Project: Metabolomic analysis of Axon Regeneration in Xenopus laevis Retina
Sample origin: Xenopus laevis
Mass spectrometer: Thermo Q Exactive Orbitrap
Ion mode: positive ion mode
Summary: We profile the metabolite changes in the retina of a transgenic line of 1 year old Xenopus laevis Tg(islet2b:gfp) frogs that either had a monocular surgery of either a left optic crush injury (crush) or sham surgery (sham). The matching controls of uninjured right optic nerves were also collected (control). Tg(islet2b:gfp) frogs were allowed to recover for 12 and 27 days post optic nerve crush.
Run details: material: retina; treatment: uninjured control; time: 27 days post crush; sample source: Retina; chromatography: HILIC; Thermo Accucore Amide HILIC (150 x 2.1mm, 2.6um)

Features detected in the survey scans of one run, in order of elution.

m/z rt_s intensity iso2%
341.2648 38 2.9e5 -
99.0919 38 2.8e5 -
141.1018 38 2.8e5 -
115.1228 38 2.7e5 -
669.4156 38 2.7e5 -
120.0806 38 2.7e5 -
373.2183 38 2.7e5 -
560.4131 38 2.7e5 -
240.9661 38 2.7e5 -
169.1693 38 2.7e5 -
317.0480 38 2.6e5 -
165.1381 38 2.6e5 -
122.0963 38 2.6e5 -
150.1272 38 2.6e5 -
200.2366 38 2.6e5 -
295.0874 38 2.6e5 -
74.0969 45 2.8e6 -
352.1812 45 2.4e6 -
453.1659 45 1.1e6 -
432.2368 45 1.0e6 -
118.0862 45 8.4e5 -
483.1640 45 8.2e5 -
460.2677 45 8.0e5 -
437.1919 45 6.6e5 -
299.1203 45 4.9e5 -
398.2401 45 4.3e5 -
394.3513 45 3.9e5 -
429.3173 45 3.9e5 -
195.1221 45 3.8e5 -
219.0944 45 3.5e5 -
473.2628 45 3.5e5 -
438.3774 45 3.5e5 -
208.1173 45 3.3e5 -
313.1974 45 3.3e5 -
182.1898 45 2.7e5 -
71.0820 45 2.6e5 -
240.1798 45 2.6e5 -
371.2756 45 2.6e5 -
453.1657 50 1.4e6 -
430.2421 50 1.0e6 -
132.0029 50 7.9e5 -
487.3587 50 6.8e5 -
459.3274 50 6.1e5 -
473.2630 50 5.8e5 -
473.3431 50 5.0e5 -
570.4555 50 4.7e5 -
542.4244 50 4.4e5 -
401.2860 50 4.3e5 -
445.3117 50 4.1e5 -
533.3643 50 3.9e5 -
308.0266 50 3.8e5 -
531.3849 50 3.8e5 -
528.4088 50 3.7e5 -
556.4401 50 3.6e5 -
503.3536 50 3.5e5 -
512.4140 50 3.5e5 -
438.1953 50 3.5e5 -
600.4661 50 3.3e5 -
489.3379 50 3.2e5 -
517.3693 50 3.0e5 -
614.4816 50 3.0e5 -
591.3848 50 3.0e5 -
505.3120 50 2.9e5 -
561.3952 50 2.9e5 -
575.4109 50 2.8e5 -
563.3537 50 2.7e5 -
564.3570 50 2.7e5 -
393.2844 51 3.0e6 -
305.1558 51 2.8e6 -
217.1039 51 2.6e6 -
261.1299 51 2.4e6 -
483.1637 51 2.4e6 -
337.1451 51 2.4e6 -
318.2910 51 2.3e6 37
421.3157 51 2.2e6 -
324.1499 51 2.2e6 -
233.2004 51 2.1e6 -
460.2676 51 2.0e6 -
429.3711 51 1.9e6 -
273.1662 51 1.8e6 -
346.3091 51 1.7e6 -
277.1130 51 1.5e6 -
144.9817 51 1.5e6 -
300.2005 51 1.5e6 -
349.1820 51 1.4e6 -
344.2266 51 1.4e6 -
388.2526 51 1.4e6 -
432.2365 51 1.3e6 -
566.3434 51 1.3e6 35
576.4081 51 1.3e6 -
95.0606 51 1.2e6 -
610.3695 51 1.2e6 27
296.2936 51 1.2e6 -
312.2884 51 1.2e6 -
532.3821 51 1.2e6 -
365.1559 51 1.2e6 -
488.3560 51 1.1e6 -
326.3769 51 1.1e6 -
132.1016 51 1.1e6 -
228.2678 51 1.1e6 -
